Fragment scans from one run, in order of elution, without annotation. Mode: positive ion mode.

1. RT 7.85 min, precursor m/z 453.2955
71.086,1.2
81.070,2.5
89.061,3.2
95.086,1.9
102.070,1.5
109.102,1.5
121.101,3.1
133.087,3.4
139.109,1.3
153.050,1.3
177.111,2.0
187.144,1.2
189.164,2.0
223.059,1.7
275.105,1.4
365.154,1.2
399.314,1.5
450.289,4.7
450.781,2.6
451.263,1.3
451.308,3.2
453.295,100.0

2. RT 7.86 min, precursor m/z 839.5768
707.492,0.5
839.576,100.0

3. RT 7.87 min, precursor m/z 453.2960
89.058,2.6
95.086,1.8
99.081,1.5
105.070,1.4
113.000,2.0
133.087,2.0
145.101,1.1
147.117,1.2
161.132,1.7
175.146,1.7
205.048,1.1
205.121,1.1
223.060,2.1
231.092,1.4
251.050,1.2
373.235,1.1
399.316,1.8
409.183,1.2
450.288,5.3
450.789,5.0
451.302,6.3
453.295,100.0

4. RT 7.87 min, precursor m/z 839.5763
837.535,0.7
839.575,100.0

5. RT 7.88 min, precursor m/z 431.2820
165.091,3.9
355.222,2.2
428.271,2.2
428.773,2.1
429.321,100.0
431.281,28.1

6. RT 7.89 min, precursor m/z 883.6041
123.039,0.5
321.240,1.0
343.215,0.8
413.289,0.6
506.240,0.5
581.342,0.9
582.351,0.8
583.369,1.3
587.559,0.9
589.320,0.6
880.477,0.7
881.488,0.9
881.537,1.1
881.647,0.7
883.603,100.0

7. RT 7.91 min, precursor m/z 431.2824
428.775,2.3
429.321,100.0
431.280,19.7

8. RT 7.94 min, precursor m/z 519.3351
87.042,1.2
89.058,1.6
95.084,1.8
121.101,2.0
139.112,1.9
155.110,1.2
163.149,1.5
193.121,1.1
305.145,1.1
333.185,1.5
344.229,1.2
345.283,1.4
369.279,1.2
401.231,1.1
461.281,1.3
477.316,1.2
502.351,1.2
516.367,2.9
517.368,12.5
519.334,100.0

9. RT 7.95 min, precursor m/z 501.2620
158.981,3.2
215.044,18.3
233.056,2.6
271.074,3.2
315.062,2.5
327.140,4.5
343.128,4.7
345.148,4.1
371.125,14.1
389.138,3.4
399.191,9.1
400.198,2.2
401.210,7.8
427.188,7.2
443.337,2.9
445.196,19.7
446.205,4.3
497.824,4.2
498.326,5.1
498.826,2.8
499.376,3.5
501.261,100.0

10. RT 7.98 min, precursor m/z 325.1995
93.070,9.0
95.083,6.4
98.976,8.3
165.090,19.0
186.221,50.6
187.223,11.9
269.138,20.4
325.200,100.0

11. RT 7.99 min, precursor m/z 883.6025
277.211,1.0
389.171,2.2
445.233,19.1
446.240,2.4
447.252,1.3
461.210,1.5
463.302,2.4
464.312,1.3
511.349,1.4
751.519,1.3
879.552,1.8
880.500,1.6
880.554,1.9
880.605,1.4
881.425,1.0
881.541,2.6
881.599,2.6
883.601,100.0

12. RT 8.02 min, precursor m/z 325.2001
97.099,18.5
123.117,31.0
181.104,20.1
186.222,75.2
325.199,100.0

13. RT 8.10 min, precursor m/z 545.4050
111.080,0.9
140.066,0.7
159.079,0.6
283.264,1.0
337.237,0.7
343.225,0.6
401.240,0.6
487.368,2.6
488.370,1.1
543.335,3.4
545.403,100.0

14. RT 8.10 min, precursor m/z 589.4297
295.155,0.8
310.108,0.8
317.165,1.0
317.206,4.0
318.206,0.8
319.219,0.9
335.223,0.7
385.242,0.8
403.214,0.8
409.342,3.3
531.384,2.0
586.383,0.8
587.361,3.6
587.549,3.9
589.430,100.0

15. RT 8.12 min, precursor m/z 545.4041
97.100,0.8
111.115,0.6
125.095,0.8
137.054,0.7
147.117,1.1
215.145,0.6
225.105,0.6
227.131,0.7
249.112,0.9
251.125,0.8
309.262,1.1
337.248,0.9
355.267,0.6
363.214,0.8
435.279,0.9
449.273,0.6
487.360,2.1
501.320,0.9
542.343,0.6
543.286,0.8
543.349,3.6
545.404,100.0

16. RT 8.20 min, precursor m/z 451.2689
81.068,3.2
93.070,4.6
135.079,4.2
151.074,13.1
159.116,3.9
177.051,3.2
187.150,4.7
191.104,4.5
395.213,4.3
448.384,3.5
449.209,3.8
449.294,10.1
449.414,3.5
451.268,100.0

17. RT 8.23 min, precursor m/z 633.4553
133.098,1.0
225.110,1.1
251.125,1.1
269.188,1.1
305.141,1.5
313.178,1.3
317.172,3.6
323.196,1.3
331.223,1.4
333.172,1.3
337.232,1.0
354.175,1.3
409.133,1.1
410.133,1.1
508.201,1.0
575.418,1.5
630.242,5.8
630.326,1.3
630.412,2.6
631.246,3.6
631.416,11.3
633.457,100.0

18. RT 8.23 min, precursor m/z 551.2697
140.067,1.8
149.133,1.8
185.990,1.9
211.092,1.9
293.132,1.9
323.196,2.9
347.218,2.0
409.253,1.9
421.210,2.8
435.222,4.2
451.247,3.7
463.216,3.5
509.277,21.9
510.288,6.4
510.353,2.8
522.234,1.9
523.270,4.4
524.273,1.9
548.364,14.4
549.255,2.0
549.375,59.4
551.269,100.0

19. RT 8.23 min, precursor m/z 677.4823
111.117,1.7
177.090,2.7
249.182,2.0
285.020,1.5
333.175,1.9
343.167,1.5
349.229,1.8
657.428,1.7
674.371,1.8
674.425,1.6
675.433,12.2
677.483,100.0

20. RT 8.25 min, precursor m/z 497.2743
98.985,8.1
135.082,3.1
137.095,2.4
155.010,7.5
164.076,2.1
175.153,2.8
189.165,2.4
209.078,2.2
211.136,2.2
267.164,2.7
273.177,2.6
285.175,2.8
293.132,2.6
303.183,3.9
367.139,3.9
395.209,3.7
441.213,15.5
442.219,2.6
494.318,3.9
494.360,2.4
495.339,9.2
497.273,100.0

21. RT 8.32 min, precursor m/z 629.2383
81.071,4.4
133.083,5.3
163.076,5.0
167.108,4.2
191.103,5.0
253.201,4.3
261.109,41.3
262.112,3.9
287.089,4.3
295.232,3.9
331.223,6.5
333.167,4.2
409.127,43.5
410.133,9.3
507.199,11.5
508.200,5.7
627.359,8.6
627.409,14.3
629.238,100.0

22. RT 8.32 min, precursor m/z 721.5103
90.976,3.2
125.093,3.2
171.099,3.5
308.296,4.4
718.448,7.2
719.425,15.3
719.476,10.6
721.508,100.0

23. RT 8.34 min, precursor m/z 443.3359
82.072,4.1
105.070,4.2
109.101,3.9
135.082,3.5
135.115,3.6
151.076,4.4
165.092,17.4
245.190,4.0
427.363,5.2
441.241,3.6
441.310,3.9
443.335,100.0

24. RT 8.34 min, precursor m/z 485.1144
133.101,4.6
147.114,4.0
151.110,4.7
182.153,3.6
191.174,4.3
203.109,3.7
263.046,26.5
319.109,55.6
320.113,7.5
375.172,100.0
376.176,6.3
431.235,10.5
482.310,4.0
482.364,4.8
483.304,3.5
483.349,8.7
485.114,18.0

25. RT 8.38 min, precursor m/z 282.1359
168.083,5.0
200.082,9.2
201.096,9.5
206.087,7.4
207.092,26.5
208.104,9.1
209.103,7.2
214.099,12.0
215.106,38.3
221.107,10.7
222.115,100.0
223.125,12.4
228.100,13.9
229.127,19.0
231.119,34.6
234.113,5.2
243.119,7.4
252.125,71.6
253.130,6.2
271.115,4.9

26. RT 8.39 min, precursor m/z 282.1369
168.077,6.2
170.082,5.6
195.093,7.0
196.098,6.7
200.084,11.2
201.090,13.1
207.094,27.1
208.097,10.0
213.094,6.5
214.099,43.7
215.106,24.1
216.111,8.1
220.080,11.8
221.108,6.9
222.115,100.0
223.119,27.9
229.122,17.3
231.121,29.9
233.109,5.5
235.124,5.8
243.120,22.7
252.126,98.8

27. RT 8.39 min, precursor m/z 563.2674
95.085,1.9
193.084,2.8
207.138,2.2
209.078,2.5
221.150,1.7
282.281,8.2
310.311,11.6
327.340,1.8
504.252,8.5
505.253,2.5
515.318,1.7
543.416,1.9
560.418,12.7
561.372,9.6
561.414,8.5
563.269,100.0

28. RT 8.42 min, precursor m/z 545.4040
128.142,1.7
133.099,2.1
175.131,2.5
211.099,1.9
237.107,2.5
267.127,2.4
371.242,1.8
427.244,1.8
447.288,4.4
543.337,4.5
543.372,5.9
545.404,100.0

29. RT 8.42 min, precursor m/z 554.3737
123.043,2.0
185.991,4.4
209.078,2.0
279.096,1.9
340.323,4.4
523.262,2.9
550.626,3.3
551.268,7.8
551.353,8.0
551.630,19.9
552.262,5.0
552.358,3.0
552.416,2.4
552.630,6.1
554.372,100.0

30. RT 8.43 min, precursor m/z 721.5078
279.156,3.5
308.296,5.2
718.420,3.9
718.479,5.4
719.433,12.6
721.512,100.0

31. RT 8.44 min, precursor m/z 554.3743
109.098,3.6
124.937,2.9
131.083,3.2
184.171,3.4
551.266,4.1
551.358,5.7
551.387,6.1
551.634,31.9
552.365,5.9
552.640,8.6
554.373,100.0

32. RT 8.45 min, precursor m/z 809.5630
335.252,2.8
353.267,5.7
807.486,4.9
807.535,5.4
809.562,100.0

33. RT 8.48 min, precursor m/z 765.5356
437.331,2.3
762.478,2.6
763.479,4.5
763.505,5.9
765.537,100.0

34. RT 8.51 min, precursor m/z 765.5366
125.091,4.7
705.444,4.5
762.499,6.8
763.500,12.5
765.535,100.0

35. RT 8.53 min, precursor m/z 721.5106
76.021,2.4
125.094,3.3
151.074,4.7
179.047,5.0
308.089,7.0
308.297,9.2
309.163,2.4
309.295,5.8
502.396,2.1
718.484,3.7
719.443,8.1
721.509,100.0

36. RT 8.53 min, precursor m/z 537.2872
80.950,5.0
109.101,7.8
120.964,5.4
142.025,7.2
167.109,4.6
181.119,8.2
337.277,7.0
437.272,9.9
438.278,5.2
493.340,5.1
495.348,11.9
497.277,18.0
498.280,4.5
508.242,4.9
509.291,31.1
510.294,20.7
511.296,5.0
534.355,7.6
534.440,5.6
535.357,29.0
537.289,100.0

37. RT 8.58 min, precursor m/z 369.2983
324.327,2.4
369.298,100.0

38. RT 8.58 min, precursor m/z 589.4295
147.118,0.9
239.088,0.7
317.170,3.0
321.197,0.8
411.366,2.2
521.341,0.9
586.410,1.2
587.292,0.8
587.386,3.3
587.550,18.8
589.429,100.0

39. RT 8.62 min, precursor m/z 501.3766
459.296,0.8
483.349,0.8
498.272,1.7
499.338,10.8
501.376,100.0

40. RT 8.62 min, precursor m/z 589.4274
151.108,3.8
164.008,9.5
221.116,4.2
235.128,3.8
255.120,3.7
261.145,3.8
293.137,3.7
317.172,12.5
318.175,7.1
325.210,7.5
333.209,5.1
333.241,3.7
463.276,4.4
555.361,4.6
575.515,4.7
586.382,5.3
587.290,5.9
587.356,10.6
587.395,9.2
587.551,77.1
589.429,100.0

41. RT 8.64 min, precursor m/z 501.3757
80.949,1.1
181.082,1.8
201.087,1.1
233.083,1.1
297.119,1.0
442.209,2.1
498.280,1.4
499.343,10.1
501.376,100.0

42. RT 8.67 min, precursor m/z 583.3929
80.949,1.7
87.044,1.6
132.088,1.5
135.079,1.8
147.081,1.6
149.133,2.7
163.074,2.3
177.084,2.1
177.112,2.5
215.147,2.0
580.445,2.1
581.275,1.8
581.333,2.6
581.377,2.7
583.393,100.0

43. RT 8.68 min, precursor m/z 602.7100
109.098,5.4
166.090,4.7
195.100,6.2
337.209,4.6
588.030,4.9
599.417,8.0
600.437,6.8
602.707,100.0

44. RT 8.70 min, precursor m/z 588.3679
249.109,4.2
317.170,17.3
333.200,4.9
337.262,5.3
493.241,4.2
567.355,4.6
585.191,4.1
585.343,5.3
585.391,13.2
586.403,6.7
588.368,100.0

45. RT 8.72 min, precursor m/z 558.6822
133.084,6.1
144.073,3.4
164.007,7.7
171.105,2.5
261.145,8.3
309.206,2.9
357.272,6.8
543.486,2.6
555.378,4.1
555.463,2.9
556.411,3.5
558.681,100.0

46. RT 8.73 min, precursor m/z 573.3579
95.083,3.8
119.091,3.5
139.076,3.4
189.169,3.9
215.125,3.8
309.256,3.6
311.298,3.9
337.255,3.5
355.261,4.3
389.247,5.8
570.404,7.6
570.462,4.2
571.357,8.8
571.409,11.0
571.469,3.7
573.361,100.0

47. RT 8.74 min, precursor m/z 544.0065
119.086,2.4
133.085,6.1
146.097,2.6
147.113,4.9
177.109,2.6
199.146,2.5
311.294,3.2
334.197,2.5
377.215,3.4
505.297,2.7
541.357,4.2
541.393,4.3
542.338,2.7
542.414,2.5
544.004,100.0

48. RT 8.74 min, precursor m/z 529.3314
89.058,5.8
107.082,3.6
119.084,3.8
133.086,3.9
142.025,7.3
177.110,9.0
233.111,6.9
321.242,14.8
322.243,4.9
377.216,5.4
419.233,4.3
493.327,3.1
527.329,4.9
527.370,6.9
527.658,5.8
529.332,100.0

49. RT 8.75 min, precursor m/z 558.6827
120.967,6.9
144.073,4.5
193.084,4.7
261.142,12.1
333.236,4.7
357.274,7.6
555.397,7.6
556.373,6.5
558.680,100.0

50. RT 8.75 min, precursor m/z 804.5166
89.059,1.5
177.110,2.3
230.140,1.5
801.522,2.8
801.618,1.5
802.488,4.0
804.517,100.0

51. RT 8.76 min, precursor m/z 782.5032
89.059,1.7
133.086,1.3
144.075,0.9
149.132,0.9
177.113,1.3
355.262,5.9
356.266,0.9
357.269,0.8
358.274,0.7
779.476,1.4
779.543,1.7
780.436,0.7
780.544,1.7
782.500,100.0

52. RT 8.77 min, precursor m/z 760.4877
89.059,0.5
166.087,0.8
177.110,1.1
330.074,0.8
337.268,0.6
745.433,0.5
757.454,0.8
757.508,0.8
758.499,1.2
760.488,100.0

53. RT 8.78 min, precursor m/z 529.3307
85.102,3.7
93.068,3.4
125.095,3.4
142.026,3.4
149.132,3.8
193.082,4.4
233.114,9.7
321.239,11.8
322.242,3.6
527.304,5.1
529.332,100.0

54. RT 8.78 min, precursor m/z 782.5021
89.059,1.1
133.084,2.3
160.847,1.1
355.265,8.4
356.262,2.5
595.331,1.2
602.320,1.8
716.453,1.2
716.963,1.4
738.464,1.6
746.945,1.3
779.484,2.7
779.550,5.9
780.548,4.2
782.502,100.0

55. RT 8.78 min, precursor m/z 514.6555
142.028,6.5
192.113,5.1
251.124,4.9
277.094,4.9
512.438,7.0
514.653,100.0

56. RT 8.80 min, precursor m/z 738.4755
89.059,0.8
133.084,1.8
165.089,1.2
177.111,1.1
179.049,1.2
308.091,1.0
735.524,1.9
736.518,0.7
738.475,100.0

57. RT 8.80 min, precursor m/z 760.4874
133.084,1.9
144.076,0.8
169.193,0.7
177.109,1.4
485.365,1.2
694.451,1.7
694.948,1.0
716.460,1.8
757.478,1.4
758.426,1.0
758.494,1.8
760.487,100.0

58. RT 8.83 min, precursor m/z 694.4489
89.058,0.7
133.084,1.7
177.110,0.8
691.418,0.5
691.494,1.6
694.447,100.0

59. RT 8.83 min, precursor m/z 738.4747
89.059,0.7
135.081,0.8
144.082,0.7
169.078,0.7
183.108,0.7
185.118,0.8
306.280,0.7
308.089,1.4
333.190,0.8
601.295,0.8
672.431,3.1
672.940,1.6
673.437,1.7
694.447,1.1
694.949,1.2
702.959,0.8
735.524,16.0
736.525,12.8
738.475,100.0

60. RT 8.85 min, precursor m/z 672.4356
89.059,0.7
133.085,1.2
177.110,0.8
672.435,100.0

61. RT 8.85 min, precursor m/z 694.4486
133.085,0.6
226.954,0.5
691.437,0.6
691.497,6.3
692.500,2.8
694.448,100.0

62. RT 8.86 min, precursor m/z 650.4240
89.059,0.7
124.079,0.9
133.086,1.1
335.254,0.8
377.215,0.6
647.421,0.8
647.472,1.9
648.422,0.6
648.472,0.9
650.421,100.0

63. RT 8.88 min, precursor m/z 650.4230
89.059,0.9
133.084,1.1
144.075,0.5
335.250,0.5
647.472,4.3
648.409,0.6
648.475,2.0
650.422,100.0

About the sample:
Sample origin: Homo sapiens
MS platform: maXis
Preparation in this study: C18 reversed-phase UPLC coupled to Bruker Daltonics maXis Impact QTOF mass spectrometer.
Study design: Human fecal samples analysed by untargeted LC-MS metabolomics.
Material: feces
Method: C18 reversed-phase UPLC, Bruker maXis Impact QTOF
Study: ONR - Human- QTOF
Tags: human, fecal
